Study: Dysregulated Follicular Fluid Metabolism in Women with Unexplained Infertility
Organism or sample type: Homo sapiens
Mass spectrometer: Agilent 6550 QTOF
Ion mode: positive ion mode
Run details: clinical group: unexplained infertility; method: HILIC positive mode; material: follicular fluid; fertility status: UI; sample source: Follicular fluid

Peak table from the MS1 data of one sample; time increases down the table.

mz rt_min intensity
518.791 17.05 1.6e3
296.129 17.05 1.6e3
378.203 17.05 1.3e3
456.964 17.10 5.7e3
502.819 17.10 5.3e3
247.108 17.10 4.6e3
287.052 17.10 3.5e3
311.195 17.10 2.7e3
423.166 17.10 2.7e3
398.205 17.10 2.4e3
325.141 17.10 1.9e3
708.693 17.10 1.9e3
674.896 17.10 1.8e3
440.222 17.10 1.8e3
363.173 17.10 1.6e3
477.252 17.10 1.6e3
341.188 17.10 1.4e3
453.241 17.10 1.4e3
576.921 17.17 5.9e3
321.162 17.17 4.6e3
622.778 17.17 4.0e3
407.226 17.17 2.8e3
403.197 17.17 2.7e3
742.735 17.17 2.2e3
465.238 17.17 1.9e3
143.153 17.17 1.8e3
357.164 17.17 1.7e3
363.203 17.17 1.4e3
293.185 17.17 1.3e3
223.974 17.17 1.3e3
142.946 17.23 9.6e3
311.160 17.23 7.1e3
615.574 17.23 6.7e3
696.880 17.23 4.5e3
474.974 17.23 4.5e3
366.201 17.23 4.1e3
244.894 17.23 3.8e3
661.531 17.23 3.5e3
324.157 17.23 3.4e3
656.576 17.23 2.9e3
